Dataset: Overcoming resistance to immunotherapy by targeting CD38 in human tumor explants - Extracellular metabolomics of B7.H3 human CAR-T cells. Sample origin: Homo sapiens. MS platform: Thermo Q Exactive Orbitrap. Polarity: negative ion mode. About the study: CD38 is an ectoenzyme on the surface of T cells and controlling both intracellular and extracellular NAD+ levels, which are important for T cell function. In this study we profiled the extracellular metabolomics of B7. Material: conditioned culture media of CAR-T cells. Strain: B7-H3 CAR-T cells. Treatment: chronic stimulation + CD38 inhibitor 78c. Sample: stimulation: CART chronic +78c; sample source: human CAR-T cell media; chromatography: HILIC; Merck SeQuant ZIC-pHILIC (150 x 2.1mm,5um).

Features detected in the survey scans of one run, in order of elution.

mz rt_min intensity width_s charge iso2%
256.093 5.39 4.9e5 10 - -
80.012 5.39 4.6e5 36 - -
247.062 5.39 4.1e5 20 - -
291.052 5.39 3.1e5 28 - -
96.985 5.39 3.0e5 22 - -
188.056 5.41 7.0e5 47 - -
448.162 5.41 6.8e5 13 - -
144.030 5.41 6.1e5 75 - -
294.179 5.41 5.9e5 25 - -
152.035 5.41 4.7e5 17 - -
228.051 5.41 3.4e5 26 - -
337.073 5.41 2.9e5 10 - -
129.038 5.41 2.9e5 13 - -
321.063 5.41 2.8e5 9 - -
171.077 5.43 1.9e6 16 - -
216.087 5.43 1.7e6 46 - -
328.980 5.43 1.1e6 13 - -
111.008 5.43 1.0e6 17 - -
247.045 5.43 8.5e5 38 - -
99.008 5.43 6.9e5 17 - -
183.006 5.43 6.7e5 13 - -
183.029 5.43 5.5e5 20 - -
140.035 5.43 5.0e5 37 - -
215.082 5.43 4.2e5 19 - -
130.102 5.43 4.0e5 11 - -
288.107 5.43 3.6e5 13 - -
347.042 5.43 3.2e5 11 - -
232.134 5.43 3.1e5 7 - -
302.056 5.44 2.6e6 9 - -
166.054 5.44 2.1e6 243 - -
89.021 5.44 1.5e6 8 - -
95.980 5.44 1.3e6 225 - -
217.052 5.44 1.2e6 24 - -
278.124 5.44 1.2e6 11 - -
257.030 5.44 1.1e6 30 - -
185.093 5.44 9.7e5 13 - -
137.024 5.44 7.0e5 24 - -
75.009 5.44 6.4e5 29 - -
190.050 5.44 5.3e5 8 - -
200.092 5.44 4.4e5 17 - -
223.028 5.44 4.1e5 7 - -
238.127 5.44 4.0e5 52 - -
207.077 5.44 3.9e5 17 - -
194.939 5.44 2.9e5 8 - -
170.118 5.44 2.8e5 24 - -
103.040 5.46 2.0e6 55 - -
130.080 5.46 1.6e6 17 - -
302.068 5.46 1.5e6 13 1 -
130.104 5.46 1.1e6 15 - -
250.007 5.46 9.2e5 11 - -
130.076 5.46 8.1e5 16 - -
139.051 5.46 7.7e5 54 - -
91.022 5.46 5.6e5 31 - -
149.994 5.46 3.3e5 30 - -
118.039 5.46 3.3e5 13 - -
198.113 5.46 3.2e5 18 - -
146.061 5.46 2.9e5 10 - -
224.092 5.48 1.3e6 21 - -
130.047 5.48 1.1e6 10 - -
130.070 5.48 1.0e6 7 - -
158.082 5.48 8.1e5 21 - -
165.040 5.48 7.4e5 54 - -
390.157 5.48 7.2e5 16 - -
180.103 5.48 5.6e5 23 - -
173.026 5.48 5.3e5 13 - -
301.072 5.48 4.9e5 9 - -
89.014 5.48 4.8e5 8 - -
242.139 5.48 4.8e5 18 - -
237.061 5.48 3.6e5 10 - -
329.051 5.48 3.4e5 21 - -
281.077 5.48 3.1e5 14 - -
146.046 5.50 2.6e6 61 - -
265.057 5.50 3.5e5 21 - -
113.060 5.50 3.1e5 16 - -
226.075 5.50 2.7e5 9 - -
298.989 5.52 1.7e6 5 - -
170.079 5.52 1.1e6 16 - -
94.982 5.52 3.3e5 7 - -
311.040 5.52 2.7e5 5 - -
103.015 5.54 1.7e6 11 - -
136.101 5.54 8.4e5 15 - -
155.046 5.54 4.4e5 54 - -
317.101 5.54 3.4e5 13 - -
170.997 5.54 3.3e5 25 - -
84.009 5.54 3.2e5 29 - -
365.062 5.54 2.6e5 25 - -
150.023 5.56 5.4e5 21 - -
161.045 5.56 4.6e5 33 - -
327.996 5.56 4.0e5 9 - -
276.931 5.56 2.8e5 26 - -
244.063 5.58 2.7e6 23 - -
283.163 5.58 1.1e6 17 - -
130.126 5.58 1.0e6 18 - -
156.103 5.58 7.7e5 24 - -
271.975 5.58 4.9e5 8 - -
127.004 5.58 4.5e5 21 - -
463.072 5.58 3.8e5 13 - -
83.025 5.58 3.4e5 24 - -
685.203 5.58 3.4e5 8 - -
254.061 5.58 3.2e5 5 - -
256.046 5.58 3.0e5 22 - -
156.066 5.58 2.8e5 31 - -
174.077 5.58 2.7e5 26 - -
263.022 5.60 2.3e6 17 - -
198.149 5.60 1.5e6 21 - -
194.905 5.60 6.5e5 30 - -
130.072 5.60 6.1e5 8 - -
198.954 5.60 3.8e5 54 - -
130.047 5.62 1.2e6 15 - -
130.096 5.62 5.2e5 21 - -
169.098 5.62 4.7e5 239 - -
301.056 5.62 3.1e5 10 - -
113.035 5.62 2.7e5 8 - -
89.021 5.64 2.4e6 10 - -
333.091 5.67 4.5e5 21 - -
123.056 5.69 1.4e6 18 - -
233.083 5.69 6.0e5 26 - -
135.066 5.69 3.2e5 6 - -
200.061 5.71 4.1e5 42 - -
116.035 5.73 3.9e5 31 - -
74.025 5.73 3.2e5 65 - -
187.034 5.75 1.6e6 9 - -
90.030 5.75 3.2e5 22 - -
89.014 5.79 5.6e5 19 - -
129.017 5.81 5.1e5 22 - -
187.032 5.83 2.0e6 15 - -
232.924 5.83 1.2e6 5 - -
154.947 5.83 1.1e6 19 - -
89.001 5.83 9.3e5 14 - -
187.029 5.83 7.2e5 15 - -
110.024 5.83 6.9e5 11 - -
186.054 5.83 6.1e5 14 - -
186.052 5.83 5.2e5 11 - -
162.960 5.83 4.5e5 21 - -
187.061 5.83 3.0e5 13 - -
246.033 5.85 4.4e5 23 - -
231.068 5.85 3.5e5 30 - -
372.971 5.85 3.5e5 36 - -
127.003 5.85 3.1e5 8 - -
89.020 5.87 6.3e5 16 - -
258.920 5.87 5.0e5 40 - -
188.056 5.87 2.6e5 11 - -
89.021 5.88 2.9e6 19 - -
201.057 5.88 1.7e6 40 - -
222.011 5.88 8.3e5 10 - -
293.033 5.88 5.3e5 14 - -
256.028 5.88 4.0e5 41 - -
148.991 5.88 4.0e5 25 - -
165.076 5.90 9.6e5 5 - -
261.078 5.90 9.6e5 14 - -
246.066 5.90 9.2e5 39 - -
287.989 5.90 8.3e5 25 - -
89.046 5.90 8.0e5 15 - -
155.001 5.90 5.2e5 9 - -
289.985 5.90 4.4e5 22 - -
403.068 5.92 8.9e5 21 - -
133.031 5.92 6.2e5 57 - -
149.994 5.92 3.2e5 39 - -
237.004 5.94 5.3e5 23 - -
151.051 5.94 2.9e5 26 - -
293.996 5.94 2.6e5 6 - -
294.993 5.96 8.4e5 17 - -
169.061 5.96 7.1e5 33 - -
219.077 5.96 6.2e5 21 - -
128.071 5.96 5.4e5 52 - -
402.072 5.96 3.4e5 21 - -
236.008 5.96 3.1e5 16 - -
105.019 5.96 2.7e5 9 - -
276.044 5.96 2.6e5 9 - -
116.071 5.98 2.1e6 14 - -
131.084 5.98 2.0e6 18 - -
170.079 5.98 9.1e5 11 - -
130.071 5.98 8.8e5 17 - -
198.040 5.98 7.9e5 25 - -
130.104 5.98 7.4e5 15 - -
231.049 5.98 7.2e5 16 - -
154.051 5.98 6.0e5 36 - -
248.066 5.98 4.1e5 14 - -
130.098 5.98 4.1e5 21 - -
230.052 5.98 4.0e5 14 - -
263.057 5.98 3.4e5 22 - -
290.982 5.98 2.9e5 17 - -
132.091 6.00 2.3e6 19 - -
269.978 6.00 1.7e6 19 - -
178.072 6.00 1.0e6 15 - -
243.067 6.00 8.0e5 10 - -
327.100 6.00 7.1e5 10 - -
267.073 6.00 5.5e5 19 - -
269.050 6.00 4.2e5 14 - -
206.067 6.00 3.7e5 17 - -
176.028 6.00 3.3e5 25 - -
114.019 6.00 2.8e5 41 - -
130.083 6.02 2.6e6 8 - -
229.082 6.02 1.3e6 40 - -
130.127 6.02 1.0e6 18 - -
130.048 6.02 8.8e5 9 - -
366.963 6.02 8.2e5 15 - -
132.094 6.02 8.2e5 18 - -
275.040 6.02 6.9e5 19 - -
261.061 6.02 6.5e5 33 - -
245.066 6.02 3.7e5 10 - -
351.019 6.02 3.6e5 8 - -
188.092 6.02 3.2e5 9 - -
262.073 6.02 2.6e5 10 - -
145.014 6.04 2.8e6 36 - -
337.041 6.04 1.1e6 26 - -
275.057 6.04 8.1e5 28 - -
348.952 6.04 7.9e5 22 1 -
271.974 6.04 7.0e5 15 - -
218.066 6.04 4.3e5 39 - -
301.020 6.04 4.0e5 29 - -
176.092 6.04 4.0e5 14 - -
228.993 6.04 3.4e5 22 - -
340.051 6.04 3.2e5 19 - -
299.057 6.04 3.1e5 18 - -
366.072 6.04 2.9e5 8 - -
394.115 6.04 2.7e5 14 - -
213.040 6.04 2.6e5 8 - -
148.043 6.06 2.2e6 5 - -
262.097 6.06 1.9e6 11 1 38
226.996 6.06 1.0e6 14 - -
367.068 6.06 5.6e5 13 - -
161.009 6.06 4.0e5 31 - -
344.976 6.06 3.7e5 23 - -
243.061 6.06 2.8e5 10 - -
130.095 6.08 1.1e6 17 - -
172.025 6.08 7.4e5 32 - -
217.083 6.08 3.9e5 22 - -
169.014 6.08 2.7e5 26 - -
409.024 6.08 2.7e5 14 - -
130.093 6.09 2.5e6 14 - -
114.024 6.09 1.4e6 54 - -
155.001 6.09 1.1e6 13 - -
89.002 6.09 9.7e5 29 - -
364.052 6.09 6.7e5 29 - -
186.975 6.09 5.9e5 18 - -
359.079 6.09 5.6e5 30 - -
187.053 6.11 1.2e6 29 - -
187.012 6.11 5.3e5 30 - -
263.040 6.11 3.0e5 36 - -
151.061 6.13 5.6e5 26 - -
187.015 6.13 3.8e5 29 - -
320.161 6.13 2.9e5 8 - -
186.053 6.15 7.4e5 18 - -
187.110 6.15 5.8e5 19 - -
187.068 6.15 5.6e5 33 - -
302.000 6.15 5.1e5 30 - -
131.093 6.15 4.6e5 6 - -
272.972 6.15 3.8e5 26 - -
277.056 6.15 3.3e5 28 - -
375.074 6.15 3.2e5 29 - -
191.019 6.17 1.2e6 41 - -
385.025 6.17 8.9e5 28 - -
187.027 6.17 5.0e5 29 - -
187.058 6.17 4.4e5 16 - -
99.008 6.19 7.8e5 34 - -
261.042 6.19 5.6e5 49 - -
128.029 6.19 4.5e5 13 - -
307.066 6.21 2.9e5 53 - -
303.054 6.23 4.9e5 25 - -
177.040 6.23 4.4e5 17 - -
201.088 6.23 4.0e5 31 - -
138.019 6.23 2.8e5 21 - -
226.067 6.23 2.7e5 14 - -
222.011 6.25 7.2e5 13 - -
203.072 6.25 3.5e5 8 - -
163.024 6.25 2.8e5 49 - -
187.033 6.27 2.9e6 38 1 -
116.050 6.27 1.2e6 17 - -
211.008 6.27 7.7e5 52 - -
186.036 6.27 6.2e5 8 - -
319.077 6.27 5.9e5 22 - -
285.085 6.27 4.9e5 17 - -
429.153 6.27 4.7e5 16 - -
149.042 6.27 3.2e5 9 - -
204.079 6.27 2.9e5 16 - -
232.924 6.29 5.4e5 9 - -
190.035 6.29 3.9e5 40 - -
289.037 6.31 2.9e6 31 - -
354.107 6.31 1.3e6 17 1 -
321.065 6.31 8.7e5 23 - -
243.031 6.31 6.5e5 17 - -
248.066 6.31 4.0e5 16 - -
367.014 6.31 3.1e5 28 - -
298.989 6.32 2.3e6 10 - -
293.033 6.32 1.5e6 10 - -
225.064 6.32 1.5e6 20 - -
288.040 6.32 8.8e5 30 - -
100.040 6.32 4.4e5 30 - -
142.066 6.32 3.8e5 13 - -
340.070 6.32 3.1e5 21 - -
112.988 6.32 2.9e5 34 - -
192.998 6.34 2.1e6 77 - -
322.040 6.34 4.5e5 32 - -
925.720 6.34 3.0e5 34 - -
186.036 6.36 6.8e5 10 - -
299.068 6.36 5.7e5 20 - -
187.071 6.36 5.7e5 34 - -
128.030 6.38 8.3e5 13 - -
89.015 6.38 8.0e5 28 - -
201.037 6.38 7.8e5 14 - -
233.030 6.38 6.9e5 37 - -
187.110 6.38 6.5e5 21 - -
192.001 6.38 6.0e5 76 - -
257.077 6.40 3.4e5 23 - -
190.009 6.40 3.3e5 30 - -
290.040 6.40 3.1e5 31 - -
158.061 6.42 3.9e5 29 - -
179.056 6.44 3.1e5 64 - -
323.041 6.46 6.9e5 15 - -
207.013 6.46 2.8e5 13 - -
225.024 6.48 1.1e6 14 - -
128.030 6.48 8.5e5 13 - -
232.020 6.48 3.5e5 29 - -
297.045 6.48 3.0e5 13 - -
172.018 6.48 2.8e5 32 - -
121.050 6.50 2.4e6 14 - -
128.041 6.50 9.3e5 9 - -
310.096 6.50 7.4e5 48 - -
89.046 6.50 6.7e5 6 - -
89.035 6.50 4.5e5 8 - -
113.024 6.50 4.1e5 10 - -
283.068 6.50 3.7e5 31 - -
303.001 6.50 3.1e5 13 - -
240.049 6.50 2.9e5 40 - -
224.028 6.50 2.9e5 17 - -
89.033 6.52 8.4e5 6 - -
187.056 6.52 6.1e5 18 - -
278.124 6.52 3.8e5 23 - -
371.120 6.52 3.2e5 8 - -
251.094 6.52 3.2e5 9 - -
116.024 6.52 2.7e5 24 - -
128.039 6.53 1.1e6 32 - -
187.053 6.53 1.0e6 8 - -
89.047 6.53 9.0e5 10 - -
349.125 6.53 3.5e5 10 - -
239.139 6.53 3.0e5 10 - -
171.027 6.53 2.9e5 15 - -
89.003 6.55 5.4e5 22 - -
186.976 6.55 3.3e5 17 - -
109.040 6.55 3.0e5 16 - -
187.024 6.57 2.6e5 7 - -
187.034 6.59 1.5e6 7 - -
147.047 6.59 6.2e5 15 - -
129.032 6.61 5.4e5 29 - -
280.062 6.61 3.5e5 25 - -
301.041 6.61 3.2e5 21 - -
166.054 6.65 7.2e5 30 - -
187.025 6.65 3.2e5 9 - -
202.119 6.67 5.4e5 16 - -
89.027 6.69 1.7e6 14 1 -
89.028 6.69 8.8e5 24 1 -
89.033 6.71 3.7e5 10 - -
111.008 6.73 1.5e6 29 - -
270.101 6.73 4.9e5 51 - -
150.042 6.77 3.9e5 12 - -
194.905 6.80 3.5e5 24 - -
153.030 6.82 3.5e5 15 - -
306.057 6.84 4.1e5 15 - -
277.073 6.84 3.1e5 14 - -
111.008 6.90 2.3e6 6 - -
111.008 6.98 2.3e6 10 - -
209.949 6.98 1.4e6 13 1 13
146.082 6.98 8.2e5 15 1 -
240.901 6.98 4.8e5 13 - -
243.899 6.98 4.3e5 13 - -
99.006 7.00 5.8e5 45 - -
357.937 7.00 3.7e5 20 1 -
339.927 7.04 4.1e5 23 - -
231.943 7.04 3.0e5 15 - -
382.968 7.04 2.7e5 19 - -
342.964 7.04 2.6e5 16 - -
254.015 7.06 2.8e6 39 1 -
201.025 7.06 1.0e6 21 - -
129.032 7.06 3.2e5 5 - -
236.004 7.08 6.0e5 34 - -
141.017 7.09 1.4e6 29 - -
217.082 7.09 5.6e5 8 - -
297.990 7.09 4.8e5 21 - -
341.120 7.11 6.4e5 5 - -
449.015 7.11 3.3e5 5 - -
364.037 7.13 8.3e5 7 - -
307.066 7.13 4.3e5 14 - -
365.135 7.13 3.7e5 10 - -
515.060 7.13 3.5e5 3 - -
429.149 7.13 2.9e5 3 - -
278.124 7.15 2.9e6 8 1 -
320.062 7.15 2.7e6 6 - -
302.051 7.15 1.9e6 6 1 -
227.960 7.15 1.7e6 7 - -
430.084 7.15 1.4e6 6 - -
324.033 7.15 1.3e6 7 - -
210.038 7.15 1.1e6 9 - -
295.033 7.15 1.1e6 7 - -
302.000 7.15 6.8e5 7 - -
408.089 7.15 6.7e5 5 - -
153.066 7.15 5.8e5 11 - -
216.051 7.15 5.3e5 8 - -
446.057 7.15 5.0e5 7 - -
452.141 7.15 4.9e5 6 - -
